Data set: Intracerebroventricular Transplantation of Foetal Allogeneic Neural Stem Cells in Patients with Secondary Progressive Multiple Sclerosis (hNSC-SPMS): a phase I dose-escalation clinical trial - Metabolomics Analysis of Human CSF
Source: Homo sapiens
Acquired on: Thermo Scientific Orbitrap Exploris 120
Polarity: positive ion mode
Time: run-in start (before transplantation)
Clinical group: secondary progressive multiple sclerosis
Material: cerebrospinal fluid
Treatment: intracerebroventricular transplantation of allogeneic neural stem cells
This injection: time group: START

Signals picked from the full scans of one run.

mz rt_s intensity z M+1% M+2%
658.2057 158 3.2e5 - - -
657.1119 158 2.5e5 1 39 -
373.0806 158 2.2e5 - - -
649.4503 158 2.1e5 1 33 -
651.1040 158 1.8e5 1 50 -
356.0687 158 1.5e5 - - -
447.1008 158 1.5e5 1 29 -
521.1184 158 1.3e5 1 36 22
644.4946 158 1.2e5 1 34 -
706.1727 158 1.0e5 - - -
154.9902 158 9.6e4 - - -
158.0964 158 8.5e4 - - -
660.2030 158 8.0e4 - - -
572.1506 158 6.3e4 1 50 -
629.0988 158 6.2e4 - - -
232.1696 158 5.9e4 - - -
645.0934 158 5.4e4 - - -
599.0878 158 5.2e4 - - -
285.3345 158 4.1e4 - - -
355.0700 158 5.9e5 - - -
145.9855 158 5.1e5 - - -
600.4685 158 2.1e5 1 40 -
357.0668 158 1.3e5 - - -
112.0181 158 7.1e4 - - -
725.1419 158 4.3e4 - - -
581.0769 158 4.1e4 - - -
390.1115 158 3.9e4 - - -
556.4421 158 3.3e5 1 33 -
554.1763 158 1.3e5 1 57 -
577.1056 158 6.0e4 1 33 -
113.9638 158 4.3e4 - - -
110.0202 158 5.3e5 - - -
423.3083 158 2.2e5 - - -
632.1538 158 1.0e5 - - -
778.2118 158 7.6e4 1 74 57
639.1067 158 7.6e4 1 53 -
710.3947 158 7.0e4 - - -
110.5218 158 5.2e4 - - -
727.2754 159 5.5e5 1 36 8
700.3144 159 4.3e5 1 41 -
783.1672 159 3.4e5 1 68 57
682.3639 159 3.1e5 1 33 -
713.1073 159 2.5e5 1 49 45
795.2625 159 1.3e5 1 47 -
863.2503 159 1.2e5 - - -
931.2362 159 5.2e4 - - -
680.3479 159 4.5e4 - - -
109.5218 159 4.2e4 - - -
561.3976 159 6.8e5 1 28 5
89.5068 159 1.5e5 - - -
543.1367 159 7.2e4 1 47 -
611.1688 159 5.4e4 - - -
538.1815 159 1.2e5 1 52 36
649.1246 159 1.0e5 - - -
656.2268 159 9.7e4 1 58 33
512.4160 160 5.3e5 1 29 -
658.2058 160 3.4e5 1 47 36
613.1480 160 3.3e5 - - -
615.1446 160 1.4e5 1 38 -
145.9793 160 8.3e4 - - -
651.1039 160 3.4e5 1 44 37
657.1121 160 2.5e5 1 60 36
614.1480 160 2.2e5 - - -
649.4506 160 1.4e5 - - -
725.0995 160 6.0e4 - - -
479.2288 160 4.7e4 - - -
864.2671 160 4.6e4 1 77 -
113.0711 160 5.8e5 - - -
83.0605 160 4.9e5 - - -
124.0870 160 4.5e5 - - -
87.0917 160 1.5e5 - - -
101.0711 160 1.0e5 - - -
153.1134 160 5.8e4 - - -
730.2454 160 5.3e4 - - -
468.3897 160 5.6e5 1 24 -
931.2049 160 4.9e5 1 92 69
912.1976 160 2.4e5 - - -
767.1362 160 1.2e5 1 68 50
600.4686 160 1.1e5 - - -
926.2492 160 1.1e5 1 61 60
574.3168 160 7.0e4 - - -
435.2026 160 6.6e4 - - -
430.3891 160 5.6e4 1 41 -
870.2230 160 5.5e4 - - -
871.2218 160 5.4e4 - - -
548.3010 161 6.6e5 1 38 6
713.1073 161 5.3e5 1 52 41
576.3323 161 5.2e5 1 38 7
531.2743 161 5.0e5 1 34 -
424.3634 161 2.9e5 1 22 -
605.4241 161 2.2e5 - - -
708.1515 161 1.6e5 - - -
380.3371 161 1.5e5 1 26 -
762.1810 161 1.1e5 1 71 -
391.1764 161 6.3e4 - - -
329.1596 161 6.2e4 - - -
363.3106 161 5.4e4 - - -
545.0797 161 6.4e5 1 40 24
427.3031 161 4.4e5 1 26 -
102.1279 161 2.5e5 - - -
